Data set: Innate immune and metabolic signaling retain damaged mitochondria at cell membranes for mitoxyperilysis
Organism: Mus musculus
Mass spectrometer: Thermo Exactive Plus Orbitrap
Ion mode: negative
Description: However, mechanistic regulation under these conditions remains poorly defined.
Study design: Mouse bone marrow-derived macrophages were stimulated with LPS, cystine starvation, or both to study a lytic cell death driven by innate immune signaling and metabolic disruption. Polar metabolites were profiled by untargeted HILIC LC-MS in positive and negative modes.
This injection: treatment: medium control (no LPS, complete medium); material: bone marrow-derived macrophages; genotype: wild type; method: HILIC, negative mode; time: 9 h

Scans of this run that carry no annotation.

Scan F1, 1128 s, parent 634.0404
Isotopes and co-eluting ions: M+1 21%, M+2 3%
59.0133; 2304
60.0166; 332
141.0171; 9999
142.0204; 3276
223.0202; 301

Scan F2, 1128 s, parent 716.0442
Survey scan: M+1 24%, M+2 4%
59.0133; 1627
141.0171; 9999
142.0204; 2837
223.0202; 534

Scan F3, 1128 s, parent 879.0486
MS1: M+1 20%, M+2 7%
141.0171; 9999
223.0202; 1156
305.0230; 334
386.9431; 488

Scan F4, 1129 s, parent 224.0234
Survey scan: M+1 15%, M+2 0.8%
59.0133; 9999
60.0167; 4824
141.0171; 1099
142.0204; 2192

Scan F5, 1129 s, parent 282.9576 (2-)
59.0133; 4360
78.9588; 9999
118.9696; 2066
141.0172; 392
167.0440; 688
168.0280; 1014
200.9548; 6962

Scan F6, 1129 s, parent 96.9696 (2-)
78.9588; 9999
96.9696; 2326

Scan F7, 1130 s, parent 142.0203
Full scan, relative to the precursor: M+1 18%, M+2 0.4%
59.0133; 9999
60.0167; 9892

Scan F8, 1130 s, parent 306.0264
59.0133; 9999
60.0166; 3276
141.0171; 3789
142.0204; 3733

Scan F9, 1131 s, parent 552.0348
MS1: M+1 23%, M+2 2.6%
59.0133; 2859
60.0166; 479
141.0171; 9999
142.0204; 3962

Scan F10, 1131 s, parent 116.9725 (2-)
59.0133; 9999
73.0291; 1089
116.9725; 952

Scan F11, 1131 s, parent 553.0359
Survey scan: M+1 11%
59.0133; 2942
61.0176; 402
141.0171; 9999
142.0204; 1938
143.0212; 3134

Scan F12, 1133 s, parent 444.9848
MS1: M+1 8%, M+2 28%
59.0133; 598
116.9726; 9999
141.0172; 1282

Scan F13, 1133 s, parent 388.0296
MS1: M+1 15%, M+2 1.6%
59.0133; 8476
60.0167; 2106
141.0171; 9999
142.0204; 6367

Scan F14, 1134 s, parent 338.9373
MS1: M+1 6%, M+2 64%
92.9280; 9999
116.9726; 2898

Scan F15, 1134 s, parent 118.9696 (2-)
59.0133; 9999
76.9697; 3130
94.9806; 1048
101.0064; 536
118.9696; 1216

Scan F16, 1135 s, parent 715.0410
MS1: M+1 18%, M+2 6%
59.0133; 1401
141.0171; 9999
223.0202; 603

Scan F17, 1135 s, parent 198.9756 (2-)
59.0133; 606
91.6337; 494
96.9697; 429
116.9726; 9999

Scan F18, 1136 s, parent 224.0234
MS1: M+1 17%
59.0133; 9999
60.0167; 4738
141.0171; 1094
142.0204; 2146

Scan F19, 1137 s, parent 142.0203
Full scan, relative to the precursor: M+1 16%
59.0133; 9999
60.0167; 9355

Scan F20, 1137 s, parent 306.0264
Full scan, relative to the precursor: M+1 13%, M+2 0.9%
59.0133; 9999
60.0167; 2981
141.0171; 3569
142.0204; 3527

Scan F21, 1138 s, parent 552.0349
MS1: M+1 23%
59.0133; 2832
60.0166; 480
141.0171; 9999
142.0204; 4077

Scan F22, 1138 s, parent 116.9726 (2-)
59.0133; 9999
73.0291; 471
116.9726; 1177

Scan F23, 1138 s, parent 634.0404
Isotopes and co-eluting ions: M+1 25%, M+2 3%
59.0133; 2267
60.0166; 344
141.0171; 9999
142.0204; 3259
223.0201; 338

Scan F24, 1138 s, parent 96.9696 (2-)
78.9588; 9999
96.9696; 2153

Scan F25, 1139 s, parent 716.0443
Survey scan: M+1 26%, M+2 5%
59.0133; 1725
141.0171; 9999
142.0204; 2832
223.0201; 491

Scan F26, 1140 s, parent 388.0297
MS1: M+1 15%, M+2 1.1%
59.0133; 8036
60.0167; 2007
141.0171; 9999
142.0204; 6357

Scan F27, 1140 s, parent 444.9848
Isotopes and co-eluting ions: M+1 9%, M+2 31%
59.0133; 775
116.9726; 9999
141.0171; 1357

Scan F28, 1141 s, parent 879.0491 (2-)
141.0171; 9999
223.0202; 1129
386.9433; 463

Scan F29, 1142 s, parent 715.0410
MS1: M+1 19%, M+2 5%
59.0133; 1528
141.0171; 9999
223.0202; 575

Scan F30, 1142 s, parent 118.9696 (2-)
59.0133; 9999
60.9745; 555
76.9698; 6233
78.9588; 430
94.9806; 1786
101.0065; 741
118.9698; 1291

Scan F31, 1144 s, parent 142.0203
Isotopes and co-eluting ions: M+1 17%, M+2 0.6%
59.0133; 9999
60.0167; 9652

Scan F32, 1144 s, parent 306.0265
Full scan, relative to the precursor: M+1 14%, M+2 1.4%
59.0133; 9999
60.0167; 3029
141.0171; 3635
142.0204; 3613

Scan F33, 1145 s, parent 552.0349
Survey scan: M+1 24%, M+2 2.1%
59.0133; 2795
60.0166; 469
141.0171; 9999
142.0204; 3830

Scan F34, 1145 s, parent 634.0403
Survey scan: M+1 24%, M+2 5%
59.0133; 2324
141.0171; 9999
142.0204; 3318

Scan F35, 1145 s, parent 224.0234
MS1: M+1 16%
59.0133; 9999
60.0167; 5170
141.0171; 1122
142.0204; 2312

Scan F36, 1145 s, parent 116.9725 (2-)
59.0133; 9999
73.0292; 3440
116.9725; 1081

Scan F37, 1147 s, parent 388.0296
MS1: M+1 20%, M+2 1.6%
59.0133; 8456
60.0166; 1950
141.0171; 9999
142.0204; 6093

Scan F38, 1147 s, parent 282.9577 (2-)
59.0133; 4023
78.9588; 9999
118.9696; 370
141.0171; 351
200.9548; 6899

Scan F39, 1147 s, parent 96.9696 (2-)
78.9588; 9999
96.9696; 2237

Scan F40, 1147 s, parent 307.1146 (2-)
59.0133; 9999
61.0176; 1239
71.0135; 1000
86.0246; 1988
89.0243; 1490
100.0405; 5224
101.0245; 3147
119.0351; 1274
141.0171; 1360
143.0212; 1238

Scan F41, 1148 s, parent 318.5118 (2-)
78.9588; 9999
96.9696; 4492
134.0474; 8168
158.9256; 2895
174.9803; 1240
176.9362; 596
192.9908; 674
211.0015; 1231
272.9571; 637
290.9679; 1344

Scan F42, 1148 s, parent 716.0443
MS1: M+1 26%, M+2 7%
59.0133; 1594
141.0171; 9999
142.0204; 2849
223.0202; 565

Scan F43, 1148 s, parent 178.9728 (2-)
78.9588; 2090
96.9696; 9999

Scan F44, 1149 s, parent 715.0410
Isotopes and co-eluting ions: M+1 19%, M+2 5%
59.0133; 1465
141.0171; 9999
223.0202; 583

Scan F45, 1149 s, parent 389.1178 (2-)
59.0133; 9999
86.0246; 2444
89.0243; 1477
100.0405; 4516
101.0245; 3420
119.0351; 2009
141.0171; 7577
142.0204; 1471
143.0212; 4099
329.0970; 2258

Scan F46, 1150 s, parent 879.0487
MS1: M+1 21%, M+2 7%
141.0171; 9999
223.0202; 1142
386.9432; 676

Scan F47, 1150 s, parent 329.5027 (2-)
78.9588; 9999
112.0404; 419
134.0474; 2242
158.9598; 489
202.9500; 893
294.9391; 1050
312.9496; 2347
346.0559; 436
429.9943; 1266
448.0046; 2053

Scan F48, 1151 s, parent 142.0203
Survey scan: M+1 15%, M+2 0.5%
59.0133; 9813
60.0167; 9999

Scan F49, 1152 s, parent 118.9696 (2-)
59.0133; 6384
60.9746; 375
76.9697; 9999
91.6337; 867
94.9806; 2187
101.0065; 1160
117.0016; 391
118.9696; 384

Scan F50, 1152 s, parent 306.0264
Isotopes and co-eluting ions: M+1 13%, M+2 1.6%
59.0133; 9999
60.0167; 3269
141.0171; 3784
142.0204; 3598
143.0464; 357

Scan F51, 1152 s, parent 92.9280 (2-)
53.7302; 241
66.9401; 213
75.7536; 203
80.8309; 241
88.0925; 235
88.5541; 251
89.3760; 246
92.9280; 9999

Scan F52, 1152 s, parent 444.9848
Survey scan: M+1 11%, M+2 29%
59.0133; 866
116.9726; 9999
141.0171; 1344

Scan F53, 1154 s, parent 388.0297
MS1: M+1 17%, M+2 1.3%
59.0133; 8241
60.0167; 1980
141.0171; 9999
142.0204; 6611

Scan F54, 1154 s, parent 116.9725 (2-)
59.0133; 9999
73.0292; 1382
116.9726; 1329

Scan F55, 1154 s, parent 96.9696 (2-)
78.9588; 9999
96.9696; 2239

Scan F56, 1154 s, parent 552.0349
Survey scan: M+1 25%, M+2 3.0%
59.0133; 2939
60.0166; 462
141.0171; 9999
142.0204; 3845

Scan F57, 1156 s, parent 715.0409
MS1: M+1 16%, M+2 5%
59.0133; 1498
141.0171; 9999
223.0201; 586

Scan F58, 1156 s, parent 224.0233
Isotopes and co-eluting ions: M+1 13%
59.0133; 9999
60.0167; 4379
141.0171; 1097
142.0204; 2087

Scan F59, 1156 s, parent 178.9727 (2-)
78.9588; 2186
96.9696; 9999

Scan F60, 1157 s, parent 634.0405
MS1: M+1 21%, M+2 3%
59.0133; 2245
141.0171; 9999
142.0204; 3296
